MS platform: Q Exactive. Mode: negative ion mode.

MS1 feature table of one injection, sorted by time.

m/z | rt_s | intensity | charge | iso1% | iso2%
76.012 | 632 | 4.4e4 | - | - | -
421.025 | 633 | 1.4e5 | 1 | 43 | -
399.043 | 633 | 9.8e4 | - | - | -
100.986 | 633 | 7.1e4 | - | - | -
390.983 | 633 | 6.5e4 | - | - | -
153.020 | 633 | 6.1e4 | - | - | -
185.083 | 633 | 5.1e4 | - | - | -
127.052 | 633 | 4.2e4 | - | - | -
439.035 | 635 | 4.8e4 | - | - | -
83.014 | 635 | 3.8e5 | - | - | -
248.974 | 635 | 2.5e5 | - | - | -
415.037 | 635 | 9.5e4 | - | - | -
437.020 | 635 | 6.8e4 | - | - | -
134.047 | 635 | 6.2e4 | - | - | -
171.067 | 635 | 5.1e4 | - | - | -
230.987 | 635 | 5.0e4 | - | - | -
146.025 | 635 | 4.8e4 | - | - | -
186.013 | 636 | 4.7e4 | - | - | -
128.981 | 636 | 4.1e4 | - | - | -
112.988 | 638 | 4.4e5 | - | - | -
228.997 | 638 | 1.7e5 | - | - | -
96.978 | 638 | 1.2e5 | - | - | -
866.131 | 638 | 5.9e4 | - | - | -
243.099 | 638 | 5.4e4 | - | - | -
158.083 | 638 | 5.0e4 | - | - | -
389.058 | 638 | 4.7e4 | - | - | -
127.004 | 639 | 4.7e5 | - | - | -
261.110 | 639 | 2.5e5 | 1 | 10 | -
185.021 | 639 | 1.5e5 | - | - | -
172.958 | 639 | 7.6e4 | - | - | -
406.045 | 639 | 7.6e4 | - | - | -
229.012 | 639 | 6.7e4 | - | - | -
182.994 | 639 | 5.3e4 | - | - | -
382.551 | 639 | 4.9e4 | - | - | -
162.013 | 639 | 4.2e4 | - | - | -
137.941 | 639 | 4.0e4 | - | - | -
191.091 | 639 | 4.0e4 | - | - | -
432.559 | 641 | 4.1e4 | 2 | 57 | -
174.963 | 641 | 2.7e5 | - | - | -
311.063 | 641 | 1.1e5 | - | - | -
253.003 | 641 | 1.1e5 | - | - | -
189.004 | 641 | 9.1e4 | - | - | -
191.030 | 641 | 8.7e4 | - | - | -
398.059 | 641 | 7.8e4 | - | - | -
109.041 | 641 | 5.2e4 | - | - | -
317.016 | 641 | 4.8e4 | - | - | -
291.036 | 641 | 4.7e4 | - | - | -
245.031 | 641 | 4.3e4 | - | - | -
319.049 | 642 | 5.4e5 | 1 | 9 | -
358.047 | 642 | 1.6e5 | - | - | -
373.040 | 642 | 1.2e5 | - | - | -
318.053 | 642 | 1.1e5 | - | - | -
334.047 | 642 | 7.4e4 | - | - | -
307.049 | 642 | 6.7e4 | - | - | -
332.063 | 642 | 5.4e4 | - | - | -
493.066 | 642 | 4.8e4 | - | - | -
304.068 | 642 | 4.3e4 | - | - | -
103.004 | 642 | 3.0e5 | - | - | -
175.035 | 642 | 1.2e5 | - | - | -
73.030 | 642 | 1.2e5 | - | - | -
118.999 | 642 | 1.1e5 | - | - | -
179.048 | 642 | 1.1e5 | - | - | -
188.020 | 642 | 6.2e4 | - | - | -
141.031 | 642 | 6.1e4 | - | - | -
367.072 | 642 | 5.5e4 | - | - | -
318.084 | 642 | 5.3e4 | - | - | -
235.046 | 642 | 5.1e4 | - | - | -
204.015 | 642 | 4.8e4 | - | - | -
88.041 | 642 | 4.5e4 | - | - | -
123.057 | 642 | 4.3e4 | - | - | -
337.042 | 644 | 1.5e5 | - | - | -
380.048 | 644 | 1.0e5 | - | - | -
333.060 | 644 | 4.8e5 | - | - | -
127.004 | 644 | 4.5e5 | - | - | -
323.063 | 644 | 3.7e5 | - | - | -
395.065 | 644 | 2.6e5 | 1 | 16 | -
379.069 | 644 | 2.2e5 | - | - | -
172.026 | 644 | 1.8e5 | - | - | -
175.087 | 644 | 1.7e5 | - | - | -
363.075 | 644 | 1.5e5 | 1 | 20 | -
330.047 | 644 | 1.3e5 | - | - | -
141.020 | 644 | 1.3e5 | - | - | -
221.061 | 644 | 1.3e5 | - | - | -
283.030 | 644 | 1.3e5 | - | - | -
212.021 | 644 | 1.2e5 | - | - | -
259.023 | 644 | 1.2e5 | - | - | -
397.081 | 644 | 9.8e4 | 1 | 28 | -
219.036 | 644 | 8.1e4 | - | - | -
265.020 | 644 | 7.9e4 | - | - | -
394.068 | 644 | 7.9e4 | - | - | -
263.040 | 644 | 5.5e4 | - | - | -
178.993 | 644 | 5.5e4 | - | - | -
241.031 | 644 | 5.4e4 | - | - | -
409.100 | 644 | 5.1e4 | - | - | -
310.979 | 644 | 4.4e4 | - | - | -
396.084 | 644 | 4.3e4 | - | - | -
288.997 | 644 | 4.0e4 | - | - | -
359.121 | 645 | 1.6e5 | 1 | 18 | -
201.038 | 645 | 2.4e5 | - | - | -
299.016 | 645 | 1.3e5 | - | - | -
